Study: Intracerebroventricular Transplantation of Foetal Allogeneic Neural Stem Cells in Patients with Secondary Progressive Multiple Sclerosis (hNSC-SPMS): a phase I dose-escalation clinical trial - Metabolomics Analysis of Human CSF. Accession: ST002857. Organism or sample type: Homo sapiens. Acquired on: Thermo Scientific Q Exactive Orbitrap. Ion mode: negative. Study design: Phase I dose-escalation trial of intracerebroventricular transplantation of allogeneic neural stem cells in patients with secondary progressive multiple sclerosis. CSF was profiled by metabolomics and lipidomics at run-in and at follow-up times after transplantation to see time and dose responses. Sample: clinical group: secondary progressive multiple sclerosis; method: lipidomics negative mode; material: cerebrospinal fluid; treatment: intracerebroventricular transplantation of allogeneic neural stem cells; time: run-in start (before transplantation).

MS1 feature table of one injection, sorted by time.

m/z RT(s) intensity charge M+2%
156.1020 86 1.5e4 - -
395.2440 87 4.4e4 - -
138.0548 87 3.2e4 - -
373.0629 87 2.5e4 - -
199.1082 87 2.3e4 - -
400.9451 87 1.9e4 - -
374.9923 87 1.8e4 - -
152.9671 87 1.3e4 - -
283.0856 87 1.1e5 - -
209.0304 87 9.3e4 - -
140.0705 87 9.0e4 - -
149.0709 87 8.9e4 - -
248.1406 87 6.9e4 - -
242.0385 87 6.9e4 - -
202.9870 87 6.0e4 - -
150.9876 87 5.6e4 - -
250.1559 87 4.7e4 - -
177.1024 87 3.7e4 - -
236.9770 87 3.1e4 - -
403.0531 87 3.1e4 - -
430.6851 87 2.8e4 - -
130.0860 87 1.6e4 - -
335.5700 88 1.0e5 - -
206.9962 88 9.8e4 - -
221.0484 88 8.2e4 - -
459.2026 88 5.6e4 - -
225.3771 88 4.3e4 - -
192.9806 88 4.1e4 - -
283.0490 88 3.4e4 - -
209.0933 88 2.4e4 - -
196.0972 88 2.0e4 - -
126.9036 88 1.9e4 - -
154.0497 88 1.6e4 - -
150.0079 88 9.8e4 - -
243.0355 88 7.1e4 - -
355.9986 88 5.7e4 - -
222.3183 88 3.4e4 - -
150.0115 88 3.2e4 - -
355.0006 88 2.2e4 - -
156.0655 88 1.7e4 - -
422.8492 88 1.7e4 - -
158.8920 89 1.7e4 - -
137.0708 89 1.1e5 - -
236.9919 89 8.7e4 - -
163.0867 89 7.6e4 - -
193.0977 89 7.2e4 - -
169.0973 89 6.9e4 - -
223.6774 89 6.9e4 - -
167.0817 89 6.4e4 - -
234.1247 89 4.2e4 - -
191.9831 89 4.0e4 - -
150.0079 90 7.5e4 - -
171.1382 90 6.9e4 - -
376.9878 90 2.4e4 - -
152.0818 90 2.3e4 - -
281.2491 90 2.2e4 - -
194.9051 90 2.1e4 - -
138.0660 90 1.3e4 - -
137.0708 91 8.9e4 - -
148.0757 91 4.6e4 - -
227.1652 91 2.9e4 - -
191.0931 91 2.3e4 - -
205.1087 91 2.0e4 - -
139.0501 91 1.5e4 - -
127.0500 91 1.5e4 - -
188.0097 91 1.2e4 - -
185.0810 91 1.1e4 - -
248.0794 91 3.2e4 - -
239.1401 91 3.1e4 - -
260.1408 91 2.6e4 - -
478.2527 91 2.5e4 - -
200.0820 91 2.1e4 - -
144.0555 91 2.1e4 - -
183.0767 91 2.1e4 - -
180.1134 91 1.9e4 - -
177.0661 91 1.7e4 - -
189.0774 91 1.6e4 - -
194.1179 91 1.6e4 - -
142.0497 91 1.2e4 - -
168.1133 91 1.2e4 - -
167.1180 91 1.1e4 - -
128.0340 91 9.3e3 - -
235.1448 91 2.1e4 - -
168.0769 91 1.4e4 - -
160.0970 91 1.2e4 - -
134.0459 91 9.7e3 - -
134.0348 91 9.6e3 - -
168.0018 92 1.8e4 - -
239.4462 92 6.7e4 - -
445.1998 92 1.4e4 - -
320.1979 92 1.0e4 - -
184.1336 92 8.5e3 - -
251.1509 93 1.1e4 - -
343.0372 93 6.6e4 - -
275.1514 93 2.2e4 - -
270.1463 93 2.1e4 - -
171.0666 93 1.6e4 - -
204.9032 93 1.5e4 - -
344.9990 93 1.4e4 - -
214.0981 93 1.3e4 - -
273.1360 93 1.1e4 - -
225.1495 93 1.1e4 - -
254.1510 93 1.1e4 - -
126.0548 93 1.1e4 - -
137.0709 93 9.6e4 - -
150.0662 93 7.4e4 - -
284.1619 93 2.7e4 - -
251.1402 93 1.8e4 - -
281.1510 93 1.8e4 - -
200.1286 93 1.7e4 - -
429.3005 93 1.5e4 - -
171.0767 93 1.2e4 - -
247.1445 93 1.2e4 - -
277.1667 93 9.8e3 - -
154.1057 93 9.8e3 - -
175.0615 93 8.8e3 - -
263.1516 94 1.6e4 - -
302.0227 94 1.4e4 - -
160.9345 94 1.1e4 - -
189.9786 94 1.1e4 - -
169.0609 94 9.2e3 - -
203.0930 94 1.9e4 - -
187.0869 94 1.7e4 - -
302.0058 94 1.6e4 - -
361.0450 94 1.4e4 - -
228.9658 94 1.2e4 - -
292.1670 94 1.1e4 - -
244.1554 94 1.1e4 - -
183.1382 94 1.0e4 - -
509.1180 94 9.5e3 - -
333.1385 94 9.4e3 - -
175.1332 94 9.0e3 - -
162.0187 94 8.9e3 - -
222.6797 95 8.8e4 - -
169.0974 95 6.4e4 - -
223.3797 95 2.2e4 - -
223.0816 95 2.1e4 - -
238.1198 95 1.3e4 - -
239.1588 95 8.6e3 - -
164.0900 95 7.9e3 - -
222.9360 95 1.9e4 - -
267.1354 95 1.7e4 - -
237.9927 95 1.6e4 - -
287.1518 95 1.2e4 - -
376.0245 95 9.2e3 - -
226.1080 95 8.3e3 - -
227.0039 96 3.9e4 - -
245.1404 96 1.0e4 - -
226.0066 96 5.0e4 - -
140.0818 96 1.4e4 - -
178.0613 96 1.1e4 - -
208.9500 96 1.0e4 - -
250.1448 96 7.1e3 - -
243.1249 96 1.2e4 - -
184.1083 96 1.0e4 - -
271.1663 96 9.3e3 - -
202.1442 96 9.1e3 - -
185.1287 96 8.8e3 - -
156.9799 96 7.7e3 - -
212.1035 97 2.4e4 - -
191.1183 97 1.1e4 - -
294.1461 97 9.5e3 - -
303.0029 97 9.1e3 - -
179.1012 97 9.0e3 - -
449.1738 97 8.8e3 - -
158.0713 97 8.7e3 - -
272.1411 97 8.1e3 - -
259.1209 97 1.4e4 - -
210.1326 97 8.3e3 - -
134.0460 97 8.2e3 - -
151.0695 97 6.7e3 - -
290.1516 98 9.6e3 - -
197.1540 98 9.4e3 - -
217.0752 98 9.2e3 - -
307.1916 98 6.7e4 1 -
250.1196 98 1.7e4 - -
143.0814 98 8.4e3 - -
283.2284 99 1.1e4 - -
176.9802 99 9.5e3 - -
204.1233 99 8.6e3 - -
345.0689 99 1.0e4 - -
129.0544 99 9.8e3 - -
158.0353 99 7.5e3 - -
179.1181 100 1.1e4 - -
172.1415 100 8.7e3 - -
277.1670 100 8.3e3 - -
335.9753 100 1.3e4 - -
276.1716 100 1.2e4 - -
571.1111 100 1.1e4 - -
317.9766 100 1.0e4 - -
524.1121 100 1.0e4 - -
270.2522 100 1.0e4 - -
245.1507 100 1.6e4 - -
231.1247 100 1.3e4 - -
225.1854 100 1.1e4 - -
182.1009 100 9.5e3 - -
229.1558 100 8.3e3 - -
395.0690 101 7.1e4 1 30
173.0243 101 3.5e4 - -
349.0556 101 3.0e4 - -
196.1084 101 1.8e4 - -
238.8918 101 1.3e4 - -
351.0521 101 1.2e4 - -
231.0901 101 1.1e4 - -
281.0157 101 1.1e4 - -
186.1573 101 1.0e4 - -
416.0195 101 1.0e4 - -
189.9788 101 1.0e4 - -
173.0923 101 9.5e3 - -
417.1922 101 8.4e3 - -
138.0742 101 8.3e3 - -
223.3752 101 7.9e4 - -
222.6792 101 5.9e4 - -
317.0716 101 5.5e4 - -
135.0471 101 5.5e4 - -
301.0406 101 4.8e4 - -
297.5807 101 4.1e4 - -
312.4987 101 3.7e4 - -
296.5112 101 3.6e4 - -
238.6724 101 3.5e4 - -
367.2131 101 3.1e4 1 -
241.0025 101 1.4e4 - -
200.7268 101 1.1e4 - -
292.1673 101 9.9e3 - -
287.9943 101 9.5e3 - -
158.8574 101 9.0e3 - -
222.1135 101 8.4e3 - -
284.9913 101 7.5e3 - -
332.0521 102 5.3e4 - -
317.0544 102 4.5e4 - -
313.6570 102 4.5e4 - -
333.0491 102 3.3e4 - -
201.3223 102 1.4e4 - -
430.0173 102 1.3e4 - -
278.1879 102 1.1e4 - -
283.1559 102 9.7e3 - -
298.5397 102 8.6e3 - -
301.0483 102 1.5e4 - -
278.1511 102 1.5e4 - -
466.1115 102 1.5e4 - -
161.8931 102 8.7e3 - -
222.6840 102 3.2e4 - -
312.5064 102 1.4e4 - -
226.1195 103 1.5e4 - -
237.0437 103 1.5e4 - -
237.1609 103 1.3e4 - -
257.1756 103 1.1e4 - -
149.0596 103 1.1e4 - -
253.1196 103 9.1e3 - -
233.1545 103 1.0e5 1 -
353.2003 103 2.2e4 - -
238.6777 103 2.0e4 - -
449.0613 103 1.3e4 - -
169.0860 103 9.1e3 - -
276.1357 103 8.4e3 - -
130.0861 103 7.9e3 - -
271.9409 104 1.1e4 - -
250.1448 104 8.7e3 - -
459.2029 104 7.0e4 1 -
449.1737 104 2.4e4 - -
247.1448 104 1.3e4 - -
166.0612 104 9.8e3 - -
175.1331 104 9.1e3 - -
264.1821 104 8.8e3 - -
237.1359 104 1.2e4 - -
247.1700 104 1.1e4 - -
176.9802 104 1.1e4 - -
335.9752 105 1.2e4 - -
525.2495 105 6.5e4 1 -
395.2441 105 4.4e4 1 -
201.0613 105 2.8e4 - -
212.1402 105 1.2e4 - -
397.2265 105 1.0e4 - -
378.9837 105 8.9e3 - -
191.1282 105 8.7e3 - -
252.1604 106 1.3e4 - -
169.0609 106 1.2e4 - -
171.0665 106 1.0e4 - -
509.1193 106 9.0e3 - -
432.1237 106 8.0e3 - -
194.9812 106 1.0e4 - -
187.1080 106 1.0e4 - -
225.1494 106 1.0e4 - -
185.1287 106 9.3e3 - -
287.0621 107 2.0e4 - -
163.0603 107 1.1e4 - -
583.2562 107 1.1e4 - -
329.0735 107 1.1e4 - -
387.0975 107 8.9e3 - -
381.0714 107 9.8e4 1 26
286.0645 107 3.5e4 - -
168.0187 107 3.0e4 - -
177.0772 107 2.9e4 - -
169.0161 107 2.2e4 - -
416.0195 107 1.9e4 - -
315.0216 107 1.0e4 - -
282.1826 107 9.4e3 - -
146.0812 107 7.9e3 - -
171.0766 107 1.1e4 - -
746.1385 107 1.1e4 - -
235.1090 107 1.1e4 - -
156.9800 107 1.0e4 - -
152.9670 107 1.0e4 - -
239.4454 108 4.2e4 - -
299.6205 108 1.4e4 - -
189.0775 108 1.4e4 - -
276.1611 108 1.1e4 - -
238.6775 108 2.9e4 - -
719.3442 108 1.3e4 - -
247.1202 108 9.5e3 - -
271.1664 109 8.4e3 - -
155.0703 109 8.2e3 - -
234.0956 109 1.2e4 - -
313.1763 109 1.2e4 - -
244.1554 109 1.2e4 - -
218.1294 109 1.2e4 - -
149.0597 109 9.3e3 - -
229.1442 109 8.5e3 - -
211.1700 109 8.2e3 - -
156.0556 109 7.5e3 - -
377.0039 110 8.2e4 1 -
283.1556 110 2.0e4 - -
304.9646 110 1.8e4 - -
499.0904 110 2.3e4 - -
303.0216 110 1.2e4 - -
308.1963 110 1.0e4 - -
261.1454 110 9.9e3 - -
293.1798 110 4.2e4 - -
271.2282 110 2.9e4 - -
445.1999 110 2.1e4 - -
257.1509 110 1.7e4 - -
377.9857 110 1.7e4 - -
360.0168 110 1.3e4 - -
160.0969 110 1.2e4 - -
208.9498 110 1.1e4 - -
671.0997 110 9.6e3 - -
232.1556 110 8.5e3 - -
226.1559 110 7.9e3 - -
160.9345 111 1.0e4 - -
226.9868 111 9.6e3 - -
206.1181 111 8.7e3 - -
333.1385 111 2.3e4 - -
217.0753 111 1.4e4 - -
231.0902 111 9.1e3 - -
222.9350 111 8.1e3 - -
299.0508 112 5.8e4 - -
524.1121 112 1.0e4 - -
248.0796 112 9.6e3 - -
326.1878 112 6.0e4 - -
429.3009 112 1.7e4 - -
286.2028 112 9.6e3 - -
163.0604 112 9.3e3 - -
224.1479 112 7.5e3 - -
266.1514 112 3.0e4 - -
489.2493 112 1.4e4 - -
271.9409 112 1.0e4 - -
305.2160 113 1.6e4 - -
327.1808 113 1.5e4 - -
202.1079 113 1.2e4 - -
218.0932 113 1.0e4 - -
235.1089 113 8.3e3 - -
239.2011 113 7.9e3 - -
237.1358 113 1.1e4 - -
167.1180 113 1.0e4 - -
240.1353 113 9.8e3 - -
231.1136 113 9.4e3 - -
320.1979 113 9.1e3 - -
301.0058 114 1.1e5 - -
198.0766 114 1.1e4 - -
146.0236 114 9.8e3 - -
179.0706 114 9.7e3 - -
282.1825 114 8.8e3 - -
349.0556 114 3.2e4 - -
374.1001 114 1.8e4 - -
333.2283 114 1.6e4 - -
303.0029 114 1.5e4 - -
243.0356 114 1.0e4 - -
351.0521 115 1.6e4 - -
202.1442 115 1.2e4 - -
240.1606 115 1.2e4 - -
243.1350 115 1.1e4 - -
499.0722 115 1.1e4 - -
526.0910 115 9.2e3 - -
302.0055 115 2.2e4 - -
285.0267 115 8.1e3 - -
277.1843 115 6.8e4 1 -
313.6572 115 4.3e4 1 -
226.1081 115 1.2e4 - -
218.9989 115 9.9e3 - -
272.1409 115 9.3e3 - -
208.9499 115 9.1e3 - -
245.1295 116 9.5e3 - -
313.4963 116 6.8e3 - -
223.3756 116 5.3e4 - -
222.6791 116 3.7e4 - -
226.1195 116 1.2e4 - -
276.1718 116 1.2e4 - -
249.1244 116 1.1e4 - -
524.1122 116 9.5e3 - -
337.2058 117 1.4e4 - -
